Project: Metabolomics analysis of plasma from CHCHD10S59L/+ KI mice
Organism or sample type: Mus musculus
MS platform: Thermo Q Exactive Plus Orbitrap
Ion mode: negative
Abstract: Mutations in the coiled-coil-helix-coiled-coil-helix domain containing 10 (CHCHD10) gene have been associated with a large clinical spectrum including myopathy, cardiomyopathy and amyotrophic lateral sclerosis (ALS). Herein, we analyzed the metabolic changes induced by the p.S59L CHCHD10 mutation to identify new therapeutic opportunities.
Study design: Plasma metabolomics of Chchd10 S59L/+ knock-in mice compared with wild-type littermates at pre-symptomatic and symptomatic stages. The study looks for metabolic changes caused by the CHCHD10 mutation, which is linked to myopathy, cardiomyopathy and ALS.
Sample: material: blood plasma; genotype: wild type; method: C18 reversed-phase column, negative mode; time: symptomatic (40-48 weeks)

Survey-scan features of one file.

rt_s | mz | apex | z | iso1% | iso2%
841 | 571.343 | 2.4e5 | - | - | -
841 | 644.852 | 1.9e5 | - | - | -
841 | 243.947 | 1.9e5 | - | - | -
841 | 271.228 | 5.0e5 | - | - | -
841 | 401.291 | 2.0e5 | - | - | -
841 | 115.954 | 1.7e5 | - | - | -
841 | 417.263 | 3.1e5 | 1 | 26 | -
841 | 114.989 | 2.3e5 | - | - | -
841 | 92.928 | 1.7e5 | - | - | -
841 | 378.277 | 1.6e5 | - | - | -
842 | 299.260 | 2.9e5 | - | - | -
842 | 800.396 | 1.7e5 | - | - | -
842 | 555.351 | 6.3e5 | - | - | -
842 | 732.409 | 5.0e5 | 1 | 36 | 13
842 | 650.260 | 2.8e5 | - | - | -
842 | 691.404 | 1.9e5 | - | - | -
842 | 146.922 | 1.6e5 | - | - | -
844 | 582.273 | 7.4e5 | 1 | 35 | -
844 | 516.292 | 2.2e5 | - | - | -
844 | 676.421 | 1.8e5 | 1 | 55 | -
844 | 370.146 | 2.2e5 | - | - | -
844 | 241.217 | 3.4e5 | 1 | 17 | -
844 | 309.205 | 2.2e5 | - | - | -
845 | 592.363 | 7.9e5 | 1 | 31 | -
845 | 341.143 | 6.2e5 | 1 | 17 | -
845 | 285.208 | 5.6e5 | 1 | 16 | -
845 | 766.453 | 1.8e5 | 1 | 49 | -
846 | 313.239 | 4.4e5 | 1 | 18 | -
846 | 89.023 | 9.0e5 | - | - | -
846 | 299.223 | 2.8e5 | - | - | -
847 | 463.209 | 7.6e5 | 1 | 28 | -
847 | 694.431 | 6.9e5 | 1 | 34 | -
847 | 531.196 | 2.9e5 | 1 | 27 | -
847 | 794.446 | 2.6e5 | - | - | -
847 | 457.318 | 2.5e5 | - | - | -
847 | 457.192 | 2.3e5 | 1 | 31 | -
847 | 525.179 | 2.1e5 | - | - | -
847 | 367.265 | 1.7e5 | 1 | 31 | -
848 | 353.249 | 2.2e5 | 1 | 31 | -
848 | 115.907 | 2.5e5 | - | - | -
849 | 403.159 | 3.7e5 | 1 | 28 | -
849 | 480.310 | 3.6e5 | 1 | 26 | -
849 | 433.192 | 2.6e5 | 1 | 30 | -
849 | 507.196 | 2.1e5 | - | - | -
849 | 804.577 | 1.9e5 | - | - | -
849 | 526.352 | 7.5e5 | - | - | -
849 | 639.278 | 2.0e5 | - | - | -
849 | 705.419 | 1.9e5 | - | - | -
849 | 501.179 | 1.6e5 | - | - | -
849 | 439.209 | 4.7e5 | 1 | 34 | -
849 | 114.989 | 2.3e5 | - | - | -
850 | 704.416 | 4.0e5 | - | - | -
850 | 407.248 | 1.8e5 | - | - | -
850 | 594.341 | 1.7e5 | - | - | -
850 | 299.260 | 7.5e5 | 1 | 19 | -
850 | 419.317 | 6.9e5 | 1 | 28 | -
850 | 690.436 | 3.8e5 | 1 | 37 | -
850 | 367.247 | 1.8e5 | - | - | -
850 | 613.154 | 3.1e5 | - | - | -
850 | 409.191 | 1.1e6 | 1 | 22 | -
850 | 477.179 | 6.7e5 | - | - | -
850 | 551.183 | 5.1e5 | 1 | 21 | -
850 | 401.291 | 2.9e5 | 1 | 29 | -
850 | 643.426 | 2.0e5 | 1 | 46 | -
851 | 483.196 | 8.3e5 | 1 | 31 | -
851 | 325.239 | 2.9e5 | 1 | 28 | -
851 | 649.444 | 2.9e5 | 1 | 42 | -
851 | 581.456 | 1.9e5 | - | - | -
851 | 717.431 | 1.7e5 | - | - | -
851 | 461.202 | 1.6e5 | 1 | 32 | -
851 | 427.164 | 3.6e5 | 1 | 21 | 46
851 | 619.171 | 2.2e5 | 1 | 36 | -
851 | 424.156 | 1.7e5 | 1 | 44 | -
852 | 545.167 | 4.1e5 | 1 | 33 | -
852 | 466.167 | 3.4e5 | 1 | 35 | -
852 | 572.293 | 3.3e5 | - | - | -
852 | 408.161 | 3.1e5 | 1 | 37 | -
852 | 100.932 | 2.2e5 | - | - | -
852 | 681.141 | 2.1e5 | - | - | -
852 | 687.159 | 1.5e5 | - | - | -
852 | 89.023 | 8.1e5 | - | - | -
852 | 579.400 | 2.1e5 | 1 | 39 | -
852 | 469.402 | 2.0e5 | 1 | 25 | -
853 | 184.915 | 3.5e5 | - | - | -
853 | 354.302 | 3.3e5 | - | - | -
854 | 580.363 | 2.4e5 | - | - | -
854 | 527.356 | 2.1e5 | - | - | -
854 | 716.416 | 1.8e5 | - | - | -
854 | 429.301 | 1.6e5 | - | - | -
854 | 362.941 | 3.1e5 | - | - | -
854 | 440.890 | 2.3e5 | - | - | -
854 | 331.123 | 2.1e5 | - | - | -
855 | 508.877 | 2.3e5 | - | - | -
856 | 433.333 | 9.3e5 | 1 | 30 | 6
856 | 396.891 | 2.7e5 | - | - | -
856 | 501.321 | 2.1e5 | 1 | 29 | -
856 | 832.608 | 2.8e5 | - | - | -
856 | 752.473 | 2.7e5 | - | - | -
856 | 650.869 | 2.5e5 | - | - | -
856 | 830.594 | 2.5e5 | 1 | 48 | -
856 | 706.431 | 2.0e5 | 1 | 47 | -
856 | 114.933 | 7.0e5 | - | - | -
856 | 100.932 | 6.6e5 | - | - | -
856 | 802.562 | 2.7e5 | - | - | -
856 | 491.323 | 1.8e5 | 1 | 32 | -
857 | 327.255 | 2.2e5 | - | - | -
857 | 576.865 | 1.8e5 | - | - | -
857 | 328.904 | 2.6e5 | - | - | -
857 | 594.378 | 2.1e5 | - | - | -
857 | 833.612 | 1.7e5 | - | - | -
858 | 173.925 | 4.2e5 | - | - | -
858 | 637.392 | 3.1e5 | - | - | -
858 | 698.426 | 2.9e5 | - | - | -
858 | 509.396 | 2.4e5 | 1 | 32 | -
858 | 352.286 | 1.9e5 | - | - | -
858 | 115.932 | 2.6e5 | - | - | -
858 | 704.376 | 1.7e5 | - | - | -
859 | 636.389 | 9.2e5 | - | - | -
859 | 449.151 | 1.6e5 | 1 | 26 | -
859 | 847.547 | 1.9e5 | 1 | 50 | -
859 | 553.371 | 1.7e5 | - | - | -
860 | 499.413 | 2.9e5 | 1 | 40 | -
860 | 585.358 | 1.7e5 | 1 | 47 | -
860 | 429.302 | 2.5e5 | 1 | 30 | -
860 | 341.306 | 2.1e5 | 1 | 25 | -
860 | 552.368 | 4.8e5 | - | - | -
860 | 224.129 | 4.2e5 | - | - | -
860 | 449.376 | 2.3e5 | - | - | -
861 | 329.249 | 6.2e5 | 1 | 25 | -
861 | 313.239 | 1.5e5 | - | - | -
861 | 421.297 | 2.9e5 | 1 | 27 | -
861 | 560.330 | 2.0e5 | - | - | -
861 | 834.296 | 2.9e5 | - | - | -
861 | 509.344 | 2.8e5 | - | - | -
861 | 299.223 | 1.8e5 | - | - | -
862 | 766.309 | 3.8e5 | - | - | -
862 | 641.295 | 2.0e5 | 1 | 35 | -
862 | 308.260 | 1.8e5 | - | - | -
862 | 722.462 | 1.8e5 | - | - | -
862 | 159.946 | 1.7e5 | - | - | -
862 | 558.334 | 6.8e5 | 1 | 31 | -
862 | 654.309 | 6.5e5 | 1 | 37 | 12
862 | 242.176 | 2.6e5 | - | - | -
862 | 699.326 | 2.0e5 | - | - | -
862 | 706.344 | 2.0e5 | - | - | -
862 | 722.296 | 2.0e5 | - | - | -
862 | 708.282 | 1.6e5 | - | - | -
863 | 395.278 | 3.8e5 | 1 | 28 | -
863 | 850.547 | 2.9e5 | - | - | -
863 | 698.321 | 5.4e5 | - | - | -
863 | 377.273 | 4.8e5 | - | - | -
863 | 217.952 | 2.2e5 | - | - | -
864 | 772.326 | 9.2e5 | 1 | 35 | 10
864 | 571.371 | 5.7e5 | - | - | -
864 | 256.156 | 4.9e5 | 1 | 17 | -
864 | 622.373 | 3.9e5 | - | - | -
864 | 840.313 | 3.7e5 | - | - | -
864 | 368.317 | 2.1e5 | - | - | -
864 | 626.322 | 1.9e5 | 1 | 44 | -
865 | 508.341 | 8.1e5 | - | - | -
865 | 638.357 | 5.5e5 | - | - | -
865 | 640.293 | 5.5e5 | - | - | -
865 | 401.310 | 2.2e5 | - | - | -
865 | 442.167 | 4.5e5 | - | - | -
866 | 851.550 | 1.6e5 | - | - | -
866 | 403.164 | 4.2e5 | 1 | 21 | -
866 | 396.218 | 3.1e5 | - | - | -
866 | 353.164 | 2.9e5 | - | - | -
866 | 663.414 | 2.5e5 | - | - | -
866 | 400.156 | 2.2e5 | - | - | -
866 | 437.201 | 1.8e5 | - | - | -
866 | 454.183 | 1.8e5 | - | - | -
866 | 527.183 | 5.7e5 | 1 | 28 | -
866 | 595.171 | 3.7e5 | 1 | 26 | -
866 | 669.432 | 2.6e5 | 1 | 42 | -
866 | 610.392 | 2.5e5 | - | - | -
866 | 663.159 | 2.2e5 | - | - | -
866 | 737.418 | 1.9e5 | 1 | 31 | -
866 | 533.456 | 3.0e5 | 1 | 48 | -
866 | 595.426 | 2.4e5 | 1 | 37 | -
866 | 601.444 | 2.4e5 | 1 | 50 | -
866 | 301.239 | 1.7e5 | - | - | -
867 | 459.196 | 9.8e5 | 1 | 22 | 5
867 | 521.167 | 5.5e5 | 1 | 23 | -
867 | 305.249 | 4.5e5 | 1 | 29 | -
867 | 731.402 | 1.8e5 | - | - | -
867 | 369.214 | 1.8e5 | 1 | 31 | -
867 | 594.398 | 1.7e5 | 1 | 41 | -
867 | 405.159 | 1.5e5 | 1 | 35 | -
867 | 453.179 | 7.9e5 | - | - | -
867 | 589.154 | 3.8e5 | - | - | -
867 | 657.142 | 2.6e5 | 1 | 33 | -
867 | 341.270 | 2.3e5 | 1 | 20 | -
868 | 117.918 | 1.0e6 | - | - | -
868 | 399.255 | 2.2e5 | 1 | 38 | -
868 | 384.162 | 3.6e5 | 1 | 24 | -
868 | 281.143 | 2.1e5 | 1 | 16 | -
869 | 447.333 | 4.3e5 | 1 | 28 | -
869 | 329.249 | 4.1e5 | 1 | 19 | -
869 | 402.302 | 2.1e5 | - | - | -
